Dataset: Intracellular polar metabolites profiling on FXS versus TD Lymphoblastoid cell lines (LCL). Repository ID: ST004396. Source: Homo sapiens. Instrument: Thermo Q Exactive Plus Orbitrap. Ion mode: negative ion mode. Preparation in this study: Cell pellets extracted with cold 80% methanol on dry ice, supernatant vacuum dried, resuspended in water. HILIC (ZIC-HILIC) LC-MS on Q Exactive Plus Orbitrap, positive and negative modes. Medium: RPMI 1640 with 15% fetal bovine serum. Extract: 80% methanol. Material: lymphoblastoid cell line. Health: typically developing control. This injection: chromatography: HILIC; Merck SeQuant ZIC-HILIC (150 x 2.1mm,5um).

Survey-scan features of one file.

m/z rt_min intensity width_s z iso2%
157.116 13.00 5.1e4 19 - -
189.041 13.00 4.9e4 25 - -
158.071 13.00 4.6e4 13 - -
94.040 13.00 4.5e4 7 - -
220.084 13.00 4.1e4 4 - -
172.957 13.05 2.4e5 31 - -
404.105 13.07 9.8e4 27 1 5
146.045 13.07 4.6e4 34 - -
131.082 13.10 3.7e5 22 - -
170.996 13.10 1.2e5 88 - -
369.198 13.10 5.7e4 15 1 -
271.082 13.10 5.6e4 16 - -
118.004 13.10 4.5e4 13 - -
142.040 13.10 4.4e4 13 - -
89.013 13.10 4.3e4 12 - -
88.039 13.12 3.1e5 9 - -
195.086 13.12 2.1e5 25 - -
174.101 13.12 4.5e4 25 - -
154.946 13.12 4.2e4 26 - -
293.064 13.12 8.3e4 26 - -
76.003 13.14 9.7e4 6 - -
104.024 13.14 7.7e4 6 - -
115.014 13.14 7.4e4 7 - -
126.030 13.14 5.2e4 13 - -
141.030 13.14 5.2e4 6 - -
155.045 13.14 5.1e4 16 - -
156.077 13.14 5.0e4 22 - -
167.107 13.14 4.8e4 60 - -
168.041 13.14 4.4e4 16 - -
253.077 13.14 4.4e4 26 - -
235.079 13.17 5.7e4 25 - -
213.084 13.19 4.7e4 25 - -
157.129 13.19 4.6e4 19 - -
151.076 13.19 4.2e4 63 - -
315.046 13.19 4.1e4 26 - -
133.086 13.19 4.1e4 137 - -
125.096 13.19 4.1e4 35 - -
88.039 13.27 3.5e5 9 - -
265.148 13.27 4.4e4 6 - -
156.066 13.27 4.1e4 67 - -
115.039 13.29 3.5e5 153 - -
91.029 13.29 3.5e5 4 - -
94.992 13.29 1.9e5 114 - -
142.040 13.29 4.5e4 6 - -
73.028 13.31 3.4e5 61 - -
128.034 13.31 3.2e5 35 - -
74.023 13.31 2.7e5 72 - -
87.007 13.31 2.1e5 70 - -
157.129 13.31 4.8e4 10 - -
216.934 13.31 4.0e4 12 - -
132.019 13.34 8.1e4 28 - -
114.933 13.34 4.7e4 18 - -
76.987 13.34 4.3e4 12 - -
139.075 13.36 4.2e4 72 - -
94.003 13.41 1.7e5 22 - -
138.066 13.41 1.5e5 13 - -
117.020 13.41 9.8e4 12 - -
200.057 13.41 8.3e4 4 - -
84.019 13.41 7.5e4 25 - -
135.019 13.41 7.0e4 16 - -
162.030 13.41 7.0e4 19 - -
168.041 13.41 6.9e4 4 - -
115.014 13.41 6.8e4 7 - -
107.037 13.41 6.5e4 12 - -
104.024 13.41 6.5e4 12 - -
164.082 13.41 6.0e4 32 - -
180.077 13.41 5.9e4 6 - -
199.073 13.41 5.5e4 13 - -
156.056 13.41 5.3e4 7 - -
157.116 13.41 4.7e4 9 - -
218.068 13.41 4.7e4 7 - -
220.084 13.41 4.6e4 4 - -
149.054 13.41 4.6e4 25 - -
141.030 13.41 4.5e4 15 - -
97.003 13.41 4.5e4 13 - -
170.046 13.41 4.5e4 4 - -
153.066 13.41 4.3e4 6 - -
155.045 13.41 4.1e4 6 - -
197.118 13.44 4.2e4 35 - -
74.023 13.46 2.6e5 31 - -
146.060 13.46 4.8e4 215 - -
91.029 13.48 3.4e5 6 - -
156.942 13.48 5.2e4 48 - -
152.926 13.48 4.0e4 20 - -
157.129 13.51 5.1e4 20 - -
90.932 13.51 4.4e4 126 - -
193.123 13.51 4.3e4 12 - -
76.990 13.53 4.5e4 22 - -
156.056 13.58 5.4e4 13 - -
176.082 13.58 4.9e4 19 - -
132.039 13.58 4.1e4 6 - -
112.936 13.61 1.6e5 12 - -
199.073 13.61 5.7e4 15 - -
199.062 13.61 5.4e4 13 - -
190.062 13.61 4.3e4 13 - -
157.116 13.63 5.4e4 20 - -
149.035 13.63 5.1e4 9 - -
158.071 13.63 4.7e4 31 - -
185.046 13.63 4.2e4 13 - -
138.066 13.66 1.3e5 16 - -
117.020 13.66 9.0e4 13 - -
132.019 13.66 8.6e4 15 - -
162.078 13.66 7.7e4 15 - -
213.089 13.66 7.6e4 15 - -
211.073 13.66 7.0e4 10 - -
176.057 13.66 6.5e4 26 - -
158.035 13.66 6.0e4 15 - -
84.019 13.66 6.0e4 10 - -
203.093 13.66 6.0e4 15 - -
104.024 13.66 5.6e4 9 - -
218.068 13.66 5.3e4 13 - -
164.057 13.66 5.0e4 13 - -
142.040 13.66 4.8e4 23 - -
143.035 13.66 4.7e4 47 - -
187.073 13.66 4.7e4 10 - -
199.097 13.66 4.7e4 86 - -
94.040 13.66 4.7e4 10 - -
169.051 13.66 4.7e4 38 - -
180.077 13.66 4.5e4 15 - -
155.035 13.66 4.5e4 12 - -
108.032 13.66 4.3e4 10 - -
117.045 13.66 4.1e4 6 - -
164.065 13.66 4.0e4 38 - -
122.966 13.66 3.9e4 6 - -
135.067 13.68 5.3e4 13 - -
212.057 13.68 4.1e4 12 - -
159.030 13.70 6.9e4 12 - -
93.000 13.75 4.4e4 48 - -
189.041 13.75 4.3e4 9 - -
149.054 13.75 4.3e4 13 - -
159.030 13.85 8.3e4 6 - -
148.061 13.85 5.1e4 45 - -
217.073 13.85 4.6e4 19 - -
155.045 13.85 4.6e4 28 - -
193.123 13.85 4.4e4 34 - -
105.935 13.90 8.0e4 165 - -
73.028 13.95 2.8e5 7 - -
157.129 13.95 5.2e4 22 - -
126.904 13.95 4.4e4 96 - -
91.029 13.97 4.2e5 6 - -
76.003 13.97 6.4e4 9 - -
216.934 13.97 5.1e4 39 - -
115.014 13.97 4.3e4 10 - -
121.040 14.00 4.3e5 35 - -
138.066 14.00 1.2e5 20 - -
104.024 14.00 5.7e4 16 - -
211.073 14.00 5.6e4 23 - -
157.116 14.00 5.5e4 25 - -
107.037 14.00 5.4e4 6 - -
123.030 14.00 4.9e4 35 - -
91.029 14.07 3.6e5 13 - -
99.080 14.09 4.3e4 12 - -
212.057 14.09 4.1e4 7 - -
88.039 14.14 3.9e5 18 - -
157.116 14.14 5.5e4 9 - -
94.992 14.17 2.9e5 41 - -
163.076 14.22 4.2e4 34 - -
192.919 14.24 4.2e4 107 - -
148.061 14.26 4.9e4 18 - -
224.094 14.26 4.2e4 4 - -
137.096 14.26 4.1e4 26 - -
122.966 14.29 4.2e4 28 - -
88.039 14.31 3.4e5 16 - -
148.961 14.31 4.4e4 28 - -
141.055 14.31 4.1e4 64 - -
94.992 14.34 2.8e5 18 - -
94.003 14.34 2.4e5 15 - -
138.066 14.34 2.0e5 10 - -
117.020 14.34 1.6e5 6 - -
178.062 14.34 1.6e5 18 - -
137.046 14.34 1.4e5 6 - -
147.030 14.34 1.3e5 23 - -
160.062 14.34 1.3e5 25 - -
84.019 14.34 1.2e5 13 - -
151.062 14.34 9.5e4 18 - -
132.019 14.34 9.0e4 19 - -
76.003 14.34 8.9e4 10 - -
135.067 14.34 8.7e4 9 - -
115.014 14.34 8.7e4 6 - -
232.084 14.34 8.4e4 4 - -
183.067 14.34 8.1e4 25 - -
211.073 14.34 7.9e4 20 - -
176.057 14.34 7.6e4 19 - -
126.030 14.34 7.4e4 16 - -
158.035 14.34 7.4e4 16 - -
199.073 14.34 7.4e4 22 - -
167.057 14.34 7.1e4 23 - -
97.003 14.34 7.0e4 13 - -
180.077 14.34 6.7e4 13 - -
189.041 14.34 6.7e4 16 - -
104.024 14.34 6.7e4 16 - -
169.051 14.34 6.6e4 13 - -
153.030 14.34 6.6e4 66 - -
143.035 14.34 6.6e4 6 - -
229.084 14.34 6.4e4 4 - -
149.054 14.34 6.2e4 16 - -
168.041 14.34 6.1e4 9 - -
217.073 14.34 6.0e4 29 - -
190.062 14.34 6.0e4 22 - -
218.068 14.34 6.0e4 22 - -
207.088 14.34 5.7e4 15 - -
176.082 14.34 5.5e4 22 - -
220.084 14.34 5.5e4 3 - -
124.014 14.34 5.0e4 7 - -
94.040 14.34 4.8e4 23 - -
213.078 14.34 4.8e4 18 - -
219.088 14.34 4.6e4 19 - -
187.073 14.34 4.6e4 10 - -
153.066 14.34 4.5e4 12 - -
259.095 14.34 4.4e4 4 - -
184.967 14.34 4.4e4 48 - -
164.065 14.34 4.4e4 12 - -
223.074 14.34 4.3e4 7 - -
192.077 14.34 4.2e4 13 - -
139.014 14.34 4.0e4 7 - -
112.003 14.34 3.9e4 9 - -
91.029 14.41 3.7e5 6 - -
73.028 14.41 3.3e5 41 - -
137.023 14.41 4.0e4 28 - -
157.116 14.43 5.2e4 25 - -
107.037 14.43 4.7e4 9 - -
126.055 14.43 4.6e4 51 - -
107.933 14.43 4.5e4 61 - -
153.055 14.43 4.0e4 22 - -
102.987 14.43 3.9e4 15 - -
91.029 14.48 3.7e5 6 - -
117.928 14.48 1.8e5 31 - -
138.066 14.48 1.1e5 9 - -
167.107 14.58 5.0e4 96 - -
157.129 14.58 4.9e4 50 - -
220.084 14.58 4.4e4 6 - -
183.138 14.58 4.0e4 58 - -
91.029 14.63 2.9e5 10 - -
138.066 14.63 9.1e4 7 - -
133.086 14.63 4.3e4 76 - -
84.008 14.68 4.1e5 10 - -
78.958 14.68 2.5e5 15 - -
144.066 14.68 4.1e4 9 - -
98.023 14.78 3.9e5 7 - -
157.116 14.80 5.2e4 13 - -
91.029 14.82 4.1e5 6 - -
157.129 14.82 5.4e4 35 - -
100.984 14.85 3.2e5 215 - -
138.066 14.85 1.6e5 19 - -
76.003 14.85 7.2e4 15 - -
76.990 14.85 5.0e4 75 - -
207.088 14.85 4.8e4 9 - -
94.040 14.85 4.4e4 9 - -
97.003 14.85 4.1e4 18 - -
118.950 14.85 4.1e4 38 - -
84.008 14.87 4.2e5 12 - -
157.116 14.87 5.5e4 19 - -
94.992 14.90 3.3e5 28 - -
93.000 14.90 4.6e4 37 - -
139.014 14.97 4.4e4 12 - -
158.072 14.97 4.0e4 28 - -
84.008 14.99 4.2e5 7 - -
213.078 14.99 4.6e4 31 - -
177.041 15.02 8.5e4 32 - -
89.013 15.02 4.3e4 7 - -
192.919 15.04 4.0e4 51 - -
153.030 15.07 7.1e4 12 - -
190.062 15.07 6.6e4 15 - -
76.987 15.07 6.6e4 6 - -
168.041 15.07 6.3e4 22 - -
155.045 15.07 5.8e4 13 - -
132.039 15.07 5.2e4 10 - -
112.003 15.07 4.7e4 13 - -
234.100 15.07 4.1e4 4 - -
115.014 15.12 6.9e4 16 - -
163.075 15.14 4.2e4 35 - -
158.046 15.17 1.6e5 22 - -
200.057 15.17 1.2e5 10 - -
243.100 15.17 8.1e4 3 - -
176.082 15.17 6.1e4 22 - -
220.084 15.17 5.4e4 2 - -
212.057 15.17 5.3e4 19 - -
136.014 15.17 5.2e4 20 - -
143.035 15.17 4.9e4 39 - -
148.961 15.17 4.6e4 42 - -
259.095 15.17 4.3e4 4 - -
99.080 15.19 4.1e4 23 - -
156.066 15.21 4.0e4 35 - -
93.008 15.24 3.5e5 22 - -
88.039 15.24 3.5e5 39 - -
161.046 15.24 2.8e5 22 - -
119.024 15.24 2.7e5 20 - -
216.089 15.24 2.0e5 20 - -
120.019 15.24 1.6e5 22 - -
205.073 15.24 1.5e5 10 - -
135.030 15.24 1.5e5 20 - -
135.055 15.24 1.5e5 22 - -
147.030 15.24 1.3e5 10 - -
210.078 15.24 1.1e5 10 - -
200.094 15.24 1.1e5 22 - -
159.030 15.24 1.1e5 10 - -
225.089 15.24 1.1e5 4 1 -
232.084 15.24 1.1e5 4 - -
176.057 15.24 9.9e4 10 - -
203.057 15.24 9.8e4 10 - -
196.062 15.24 9.3e4 10 - -
135.067 15.24 9.0e4 10 - -
149.035 15.24 9.0e4 22 - -
172.051 15.24 8.7e4 10 - -
119.060 15.24 8.6e4 10 - -
218.068 15.24 8.5e4 10 - -
243.100 15.24 8.3e4 4 - -
217.073 15.24 8.3e4 6 - -
199.073 15.24 8.3e4 6 - -
213.078 15.24 8.2e4 10 - -
229.084 15.24 8.0e4 4 - -
241.084 15.24 8.0e4 4 - -
189.041 15.24 7.7e4 4 - -
148.061 15.24 7.5e4 38 - -
190.062 15.24 7.5e4 4 - -
230.068 15.24 7.3e4 4 - -
211.073 15.24 6.9e4 23 - -
203.093 15.24 6.9e4 31 - -
164.082 15.24 6.9e4 38 - -
169.051 15.24 6.8e4 9 - -
155.035 15.24 6.5e4 10 - -
220.084 15.24 6.3e4 3 - -
164.057 15.24 6.2e4 4 - -
182.056 15.24 6.2e4 23 - -
207.088 15.24 6.1e4 4 - -
149.054 15.24 6.0e4 31 - -
185.046 15.24 6.0e4 23 - -
206.068 15.24 6.0e4 9 - -
157.116 15.24 5.6e4 16 - -
156.056 15.24 5.6e4 6 - -
194.057 15.24 5.3e4 9 - -
180.041 15.24 5.3e4 23 - -
141.030 15.24 5.2e4 35 - -
126.055 15.24 4.8e4 47 - -
129.029 15.24 4.8e4 6 - -
282.111 15.24 4.6e4 3 - -
151.076 15.24 4.4e4 107 - -
193.123 15.24 4.4e4 79 - -
221.068 15.24 4.2e4 4 - -
257.116 15.24 4.1e4 4 - -
234.100 15.24 4.1e4 4 - -
151.039 15.24 4.1e4 25 - -
242.068 15.24 4.1e4 4 - -
88.003 15.26 4.7e4 20 - -
157.116 15.36 6.3e4 12 - -
76.003 15.38 5.8e4 7 - -
117.020 15.38 4.7e4 6 - -
157.129 15.38 4.7e4 20 - -
167.071 15.41 6.0e4 276 - -
157.116 15.43 5.8e4 10 - -
88.039 15.48 3.4e5 63 - -
73.028 15.48 3.3e5 73 - -
150.066 15.51 3.7e5 25 - -
241.084 15.51 9.6e4 3 - -
164.082 15.51 9.2e4 16 - -
218.068 15.51 8.4e4 6 - -
185.046 15.51 8.1e4 4 - -
199.073 15.51 8.0e4 4 - -
148.062 15.51 7.7e4 25 - -
217.073 15.51 7.6e4 4 - -
141.030 15.51 7.5e4 4 - -
211.073 15.51 7.1e4 7 - -
142.040 15.51 7.0e4 6 - -
172.051 15.51 7.0e4 6 - -
239.105 15.51 6.7e4 3 - -
94.040 15.51 6.4e4 10 - -
143.035 15.51 6.0e4 7 - -
220.084 15.51 5.7e4 3 - -
89.013 15.51 5.2e4 4 - -
223.074 15.51 4.7e4 4 - -
212.057 15.51 4.6e4 7 - -
141.066 15.51 4.5e4 39 - -
147.055 15.51 4.4e4 6 - -
168.102 15.51 4.3e4 25 - -
170.046 15.51 4.2e4 10 - -
95.060 15.51 4.2e4 20 - -
96.044 15.51 4.2e4 12 - -
227.105 15.51 4.2e4 7 - -
135.038 15.51 4.0e4 12 - -
157.129 15.58 5.5e4 23 - -
199.097 15.58 5.0e4 80 - -
93.000 15.58 4.3e4 25 - -
157.116 15.60 5.5e4 20 - -
189.041 15.63 6.8e4 10 - -
115.014 15.63 6.4e4 28 - -
190.062 15.63 5.6e4 16 - -
164.065 15.63 5.1e4 10 - -
170.046 15.63 4.9e4 9 - -
155.035 15.63 4.9e4 9 - -
136.014 15.63 4.8e4 10 - -
269.116 15.63 4.5e4 4 - -
132.039 15.63 4.4e4 9 - -
76.990 15.63 4.4e4 67 - -
188.093 15.63 4.2e4 18 - -
194.057 15.63 4.1e4 15 - -
76.987 15.68 5.2e4 12 - -
76.003 15.70 7.8e4 6 - -
172.051 15.70 7.7e4 10 - -
182.056 15.70 6.9e4 19 - -
107.037 15.70 6.5e4 12 - -
